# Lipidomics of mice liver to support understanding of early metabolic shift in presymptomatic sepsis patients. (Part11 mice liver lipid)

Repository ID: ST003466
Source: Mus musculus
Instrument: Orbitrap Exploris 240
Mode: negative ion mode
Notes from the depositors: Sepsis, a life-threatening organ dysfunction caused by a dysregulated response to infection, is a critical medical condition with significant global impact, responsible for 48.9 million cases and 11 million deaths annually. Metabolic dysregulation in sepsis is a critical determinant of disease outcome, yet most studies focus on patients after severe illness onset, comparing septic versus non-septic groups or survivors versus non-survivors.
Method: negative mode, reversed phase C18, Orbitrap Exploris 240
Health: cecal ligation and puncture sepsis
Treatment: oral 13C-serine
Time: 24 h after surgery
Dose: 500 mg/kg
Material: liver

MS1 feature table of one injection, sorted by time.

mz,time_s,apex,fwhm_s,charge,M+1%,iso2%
1169.237,842,1.4e5,5,1,95,86
683.595,842,1.3e5,4,1,59,41
657.579,842,1.2e5,4,-,-,-
658.580,842,1.0e5,4,1,40,-
734.591,842,8.3e4,4,-,-,-
679.581,842,8.2e4,4,-,-,-
640.588,842,7.5e4,4,1,58,-
735.594,842,6.6e4,4,-,-,-
205.840,842,5.7e4,15,-,-,-
1120.239,842,5.6e4,3,1,63,-
1093.220,843,1.3e5,5,-,-,-
745.137,843,1.2e5,5,-,-,-
637.589,843,1.1e5,5,1,45,-
1092.222,843,1.1e5,5,-,-,-
627.559,843,7.2e4,5,1,38,-
744.139,843,1.5e5,5,-,-,-
654.580,843,6.1e4,5,1,51,-
650.566,843,5.5e4,6,-,-,-
720.371,845,1.5e5,3,1,40,-
710.630,845,1.0e5,5,1,50,-
700.602,845,7.5e4,5,1,59,42
691.581,846,2.8e5,5,1,51,21
746.591,846,2.7e5,4,1,58,16
792.581,846,1.0e5,3,1,62,-
692.620,847,2.0e5,5,-,-,-
1025.162,847,2.0e5,7,1,87,101
693.623,847,1.4e5,4,1,59,-
682.591,847,1.2e5,5,-,-,-
1118.211,847,1.2e5,5,1,54,32
709.610,847,9.4e4,5,-,-,-
705.600,847,6.5e4,5,-,-,-
760.607,847,6.2e4,5,1,73,41
642.560,847,2.1e5,4,1,54,39
720.575,847,1.1e5,4,1,42,-
665.566,847,1.1e5,4,1,45,-
1139.241,847,6.3e4,3,1,96,101
1230.205,847,5.6e4,5,1,92,58
1152.192,847,5.6e4,5,1,112,75
832.645,848,6.1e4,3,-,-,-
842.673,849,1.5e5,4,1,54,34
1085.128,849,9.7e4,4,-,-,-
1088.127,849,7.2e4,4,-,-,-
1205.261,850,6.5e4,9,1,108,-
1208.262,850,5.6e4,11,1,67,-
296.890,851,6.1e4,38,-,-,-
678.604,852,3.3e5,4,1,50,-
1424.187,852,7.4e4,5,1,106,89
1402.185,853,3.0e5,4,1,83,83
1336.304,853,2.4e5,4,1,71,-
1400.187,853,1.6e5,4,1,128,-
1334.303,853,1.6e5,4,1,116,-
668.576,853,1.6e5,4,-,-,-
203.087,853,1.5e5,5,-,-,-
224.027,853,1.4e5,4,-,-,-
1410.215,853,1.4e5,4,1,139,-
1435.311,853,1.1e5,4,1,94,105
297.047,853,1.1e5,4,-,-,-
1347.325,853,1.1e5,4,1,126,102
849.662,853,9.4e4,5,1,75,59
225.025,853,8.0e4,3,-,-,-
1057.635,853,7.9e4,4,1,53,-
1434.317,853,7.7e4,4,-,-,-
430.860,853,7.5e4,41,-,-,-
1420.244,853,7.4e4,3,1,84,-
387.097,853,7.1e4,3,-,-,-
1441.280,853,6.8e4,4,1,123,-
462.879,853,5.9e4,42,-,-,-
241.056,853,5.6e4,3,-,-,-
1366.295,853,5.6e4,3,-,-,-
995.665,853,1.8e5,5,1,72,41
1422.247,853,9.2e4,3,-,-,-
989.649,853,7.0e4,4,1,77,-
944.665,853,6.6e4,4,-,-,-
985.637,853,6.5e4,5,-,-,-
876.681,853,5.7e4,4,-,-,-
240.059,853,5.6e4,4,-,-,-
1063.652,854,8.7e4,5,1,60,-
917.650,854,7.4e4,5,1,82,69
1207.259,855,8.1e4,4,-,-,-
753.531,855,3.1e5,3,1,40,-
758.369,855,1.2e5,4,1,46,-
684.547,855,1.0e5,3,-,-,-
752.534,855,8.1e4,3,-,-,-
801.512,855,7.1e4,3,-,-,-
807.487,855,7.0e4,3,1,47,-
675.514,855,7.0e4,3,1,45,-
702.534,855,6.7e4,3,-,-,-
756.373,856,1.1e5,4,1,51,-
766.401,856,1.0e5,4,1,58,74
1257.287,858,2.9e5,4,1,117,109
1268.177,858,6.2e4,3,1,82,67
781.508,861,2.8e5,5,1,75,47
786.629,861,2.1e5,5,-,-,-
731.630,861,1.5e5,5,-,-,-
255.922,861,8.0e4,7,-,-,-
370.886,861,7.6e4,193,-,-,-
201.071,862,2.5e5,3,-,-,-
787.631,862,2.0e5,4,-,-,-
650.868,862,1.7e5,23,-,-,-
791.537,862,1.7e5,5,-,-,-
598.854,862,1.6e5,3,-,-,-
744.582,862,1.4e5,4,-,-,-
726.540,862,1.2e5,4,-,-,-
1219.133,862,1.1e5,9,1,83,-
728.540,862,9.8e4,5,-,-,-
702.810,862,8.6e4,7,-,-,-
498.848,862,7.7e4,44,-,-,-
535.288,862,7.6e4,7,-,-,-
531.883,862,7.1e4,7,-,-,-
734.830,862,6.7e4,7,-,-,-
216.937,862,6.5e4,26,-,-,-
514.893,862,3.3e5,66,-,-,-
203.074,862,3.1e5,4,-,-,-
719.619,862,2.8e5,4,-,-,-
582.880,862,2.4e5,33,-,-,-
1340.242,862,1.6e5,3,1,124,-
792.541,862,1.5e5,5,-,-,-
830.570,862,1.4e5,3,-,-,-
1217.134,862,1.3e5,5,-,-,-
718.854,862,1.2e5,14,-,-,-
212.911,862,1.1e5,29,-,-,-
536.883,862,1.1e5,6,-,-,-
717.620,862,1.1e5,4,-,-,-
780.825,862,9.3e4,11,-,-,-
560.886,862,8.2e4,12,-,-,-
424.911,862,8.2e4,48,-,-,-
646.614,863,2.6e5,4,1,60,-
368.889,863,2.5e5,227,-,-,-
504.864,863,1.7e5,76,-,-,-
572.852,863,1.6e5,61,-,-,-
494.244,863,1.6e5,6,-,-,-
436.877,863,1.3e5,260,-,-,-
712.838,863,1.1e5,77,-,-,-
227.493,863,9.2e4,5,-,-,-
498.915,863,9.0e4,6,-,-,-
327.921,863,8.3e4,93,-,-,-
666.842,863,8.2e4,7,-,-,-
1306.202,864,2.6e5,3,1,97,55
1305.201,864,1.9e5,3,-,-,-
736.564,864,1.5e5,3,-,-,-
924.674,864,1.3e5,3,-,-,-
1304.196,864,1.3e5,3,-,-,-
667.571,864,1.0e5,4,-,-,-
566.835,864,1.0e5,16,-,-,-
656.884,864,8.2e4,7,-,-,-
805.621,864,8.0e4,7,-,-,-
856.687,864,3.2e5,3,1,58,37
846.660,864,1.5e5,6,-,-,-
644.851,864,1.4e5,77,-,-,-
745.464,864,1.0e5,4,-,-,-
492.898,864,9.3e4,38,-,-,-
322.904,864,9.1e4,3,-,-,-
254.917,865,1.1e5,155,-,-,-
609.557,865,1.0e5,7,-,-,-
294.885,865,6.1e4,22,-,-,-
1484.232,866,7.7e4,3,1,144,-
1463.334,867,2.2e5,4,1,119,-
313.078,867,1.8e5,4,1,25,-
1475.206,867,1.5e5,4,1,135,-
1408.324,867,1.5e5,3,1,106,-
1474.206,867,9.7e4,4,-,-,-
530.867,867,8.7e4,48,-,-,-
297.047,867,8.6e4,3,-,-,-
1422.345,867,8.3e4,3,1,87,71
224.027,867,8.3e4,4,-,-,-
240.059,867,6.1e4,3,-,-,-
225.025,867,5.8e4,3,-,-,-
207.837,872,6.0e4,13,-,-,-
205.840,872,5.9e4,13,-,-,-
707.612,873,2.8e5,4,-,-,-
708.615,873,2.1e5,5,-,-,-
808.612,873,1.4e5,4,1,63,48
219.845,874,1.0e5,16,-,-,-
1157.167,874,9.6e4,6,-,-,-
1219.135,874,9.3e4,4,1,73,-
1217.136,874,8.8e4,4,-,-,-
1248.220,874,1.3e5,7,1,115,85
1158.167,874,1.2e5,5,1,92,71
1247.218,874,1.0e5,7,-,-,-
668.620,875,2.6e5,3,1,56,29
1331.306,875,1.9e5,3,1,116,-
658.591,875,1.0e5,4,-,-,-
659.595,875,7.5e4,3,1,63,-
1234.255,875,5.8e4,4,1,110,101
748.402,876,1.1e5,3,1,43,-
706.636,877,1.4e5,5,1,63,28
723.626,877,6.5e4,3,1,68,43
696.606,878,9.0e4,4,-,-,-
719.613,878,5.6e4,3,-,-,-
693.597,879,2.6e5,4,1,64,31
748.607,879,2.6e5,4,1,53,20
794.597,879,9.8e4,4,1,76,39
1460.338,880,2.8e5,3,1,129,-
239.060,880,2.2e5,4,-,-,-
1459.336,880,1.9e5,3,-,-,-
313.078,880,1.4e5,4,-,-,-
1483.344,880,1.4e5,4,1,120,-
1482.343,880,8.4e4,4,-,-,-
498.848,880,5.6e4,44,-,-,-
224.028,880,5.5e4,3,-,-,-
